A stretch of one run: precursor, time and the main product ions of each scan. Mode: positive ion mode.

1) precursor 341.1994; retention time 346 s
over 50%	339.1916
10 to 50%	121.1033; 133.1009; 137.1292; 155.0808; 245.2304; 293.1717; 299.2724
up to 10%	223.1739; 254.2480; 297.1873; 323.2513

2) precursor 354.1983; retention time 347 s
over 50%	313.1825
10 to 50%	314.1871; 331.1919; 332.1979
up to 10%	91.0587; 111.1176; 159.0074; 178.1107; 290.2205; 291.2316; 295.1892; 313.2462; 315.1905; 333.1782

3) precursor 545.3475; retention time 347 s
over 50%	133.0979; 170.1979; 171.0619; 302.1436; 317.1531; 329.8731; 500.3511; 542.3538; 542.3943
10 to 50%	133.0811; 177.1104; 339.1964; 387.2415; 409.3100

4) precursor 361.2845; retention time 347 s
over 50%	317.2086; 318.2115
10 to 50%	136.9277; 145.1224; 177.0909; 183.1155; 239.1862; 268.2173; 270.2422; 272.2092; 299.1924; 321.1321; 342.2126; 359.1655

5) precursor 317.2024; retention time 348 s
over 50%	253.1928; 271.2051; 273.2201; 299.1994
10 to 50%	95.0855; 149.0969; 199.1493; 217.1938; 243.2096; 255.2089; 272.2090; 300.2031; 301.2172; 315.1930

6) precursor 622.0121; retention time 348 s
over 50%	477.9923; 540.0038
10 to 50%	89.0661; 127.1492; 137.0950; 221.1128; 227.9261; 266.9727; 311.1845; 318.2199; 331.1876; 351.9640; 457.9806; 560.2653

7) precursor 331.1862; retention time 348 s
over 50%	253.2137
10 to 50%	119.0854; 159.1256; 171.1103; 249.2613; 252.2125; 253.1839; 255.1670; 270.2413; 287.2073; 311.2536; 312.2451; 313.1789; 329.2084

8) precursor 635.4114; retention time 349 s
over 50%	319.2268
10 to 50%	317.2099; 320.2285
up to 10%	133.0823; 147.1036; 165.1256; 177.1095; 193.0538; 237.0946; 323.1963; 335.1633; 446.3544; 558.3928; 633.3917

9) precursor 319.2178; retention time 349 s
over 50%	273.2223
10 to 50%	189.1259; 191.1448; 255.2106; 256.2112; 271.1961; 274.2235; 283.2008; 301.2162; 302.2222; 317.2113
up to 10%	163.1061; 163.1476; 165.1285

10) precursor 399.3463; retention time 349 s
over 50%	296.2956
10 to 50%	297.3102
up to 10%	135.0517; 151.1450; 221.1602; 241.1614; 282.2479; 298.3035; 319.2290; 320.2915; 323.2787; 341.2148; 383.1182; 383.2889

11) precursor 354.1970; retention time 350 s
over 50%	313.1811
10 to 50%	314.1818; 331.1927; 332.2076
up to 10%	100.0856; 131.0856; 169.1961; 195.1420; 197.0971; 197.1347; 226.0923; 273.2319; 317.2404; 352.2105

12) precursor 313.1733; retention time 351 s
over 50%	91.0544; 159.0098; 261.2211; 311.2155
10 to 50%	105.0684; 121.1067; 141.1260; 171.0110; 254.2059; 256.1994; 256.2629; 268.2037; 275.1357; 297.2094

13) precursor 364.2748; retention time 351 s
over 50%	319.2263
10 to 50%	166.0868; 320.2310; 321.2251
up to 10%	167.0005; 185.1334; 191.1431; 215.1868; 255.2084; 303.2279; 306.1883; 322.1948; 322.7099; 343.1623

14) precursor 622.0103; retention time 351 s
over 50%	133.0862; 177.1112; 228.1186; 229.9215; 313.1859; 320.2259; 341.2101; 455.9831; 539.9993; 618.8911; 619.4234; 620.4139
10 to 50%	131.0696; 235.2105

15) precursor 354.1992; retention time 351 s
over 50%	313.1809
10 to 50%	314.1874; 331.1979; 332.1986; 332.3043
up to 10%	101.0371; 177.0232; 199.0370; 210.0993; 247.1184; 318.7059; 331.3115; 337.2686; 339.2563

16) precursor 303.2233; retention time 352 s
over 50%	109.1005; 179.1083; 193.1245; 257.2249; 301.2129
10 to 50%	123.1141; 147.1181; 149.1315; 194.1249; 201.1648; 202.1652; 219.1207; 247.1713; 258.2240

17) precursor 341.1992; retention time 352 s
over 50%	98.9841; 118.9762; 131.0445; 203.1794; 219.1322; 240.2309; 255.2095; 281.1688; 301.1473; 306.1655; 319.1522; 323.1888; 327.0747
10 to 50%	275.2387

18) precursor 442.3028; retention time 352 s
over 50%	121.0991; 133.0869; 135.0424; 162.1430; 203.1405; 239.1450; 271.1505; 355.1461; 367.1500; 390.1715; 423.3477; 427.3111; 434.9113; 439.8466

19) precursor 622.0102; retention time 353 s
over 50%	89.0603; 141.0908; 177.1117; 193.0430; 296.2076; 351.9553; 413.9885; 415.3250; 540.0096; 618.4072; 618.9258; 619.4164; 619.5593
10 to 50%	548.0756

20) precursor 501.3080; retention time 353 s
over 50%	187.1513; 409.3103; 413.3081; 455.3112
10 to 50%	111.0775; 175.1459; 189.1766; 249.1701; 395.2945; 410.3175; 437.3015; 441.2982; 456.3245; 498.3920

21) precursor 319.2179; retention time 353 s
over 50%	273.2212; 303.2273
10 to 50%	109.0971; 149.1358; 165.1242; 179.1055; 217.1611; 255.2100; 257.2233; 272.2121; 274.2283; 301.2205; 302.2115; 317.2071

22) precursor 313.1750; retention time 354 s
over 50%	91.0535; 139.0183; 171.0115; 203.0352; 235.1800; 243.2131; 253.2186; 311.3253
10 to 50%	99.9853; 113.1294; 131.0589; 221.1267; 225.1544; 279.2348

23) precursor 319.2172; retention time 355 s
over 50%	255.2104; 273.2219; 317.2119
10 to 50%	151.1108; 165.1264; 189.1252; 191.1446; 217.1656; 256.2152; 271.2101; 299.1996; 301.2154; 302.2237; 303.2306

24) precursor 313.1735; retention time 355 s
over 50%	85.0639; 105.0659; 137.1347; 142.0020; 143.0125; 147.0808; 197.2169; 213.0515; 221.2809; 225.1189; 243.1263; 254.1384; 284.1678; 311.1710

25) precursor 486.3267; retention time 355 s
over 50%	121.1037; 133.0861; 135.0839; 177.1085; 253.0688; 274.2183; 322.2168; 388.7747; 425.3783; 428.3272
10 to 50%	85.1027; 387.1540; 402.3170; 468.3143

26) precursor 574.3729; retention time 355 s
over 50%	320.2236; 572.4326
10 to 50%	87.0923; 131.1080; 133.0853; 174.1276; 257.0963; 258.2726; 305.1528; 319.2341; 371.2371; 377.7483; 516.3860; 571.3353

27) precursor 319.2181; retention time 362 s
over 50%	263.1623; 273.2218
10 to 50%	109.1055; 199.1499; 203.1427; 217.1571; 255.2104; 256.2129; 264.1659; 273.1877; 274.2247; 301.2173
up to 10%	191.1432; 302.2148

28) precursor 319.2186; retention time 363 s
over 50%	217.1555; 263.1641; 273.2191
10 to 50%	109.1006; 123.1164; 199.1488; 254.2528; 255.2069; 255.2552; 256.2517; 271.2147; 274.2259; 301.2145; 317.2937

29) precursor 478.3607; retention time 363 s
over 50%	240.2309
10 to 50%	212.2381; 241.2374; 434.3410
up to 10%	109.0557; 191.1293; 213.2382; 242.2433; 313.2159; 345.2110; 393.1588; 394.1597; 450.3861; 451.3803

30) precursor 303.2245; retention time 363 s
over 50%	145.1000; 172.1236; 240.2318; 258.2384
10 to 50%	95.0866; 149.1305; 158.1035; 176.1574; 187.0753; 201.1645; 219.1339; 254.2490; 257.2296; 284.2089

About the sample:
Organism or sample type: Homo sapiens
Mass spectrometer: maXis
Preparation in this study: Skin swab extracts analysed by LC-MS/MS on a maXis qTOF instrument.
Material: skin swab extract
Data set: skin swabs
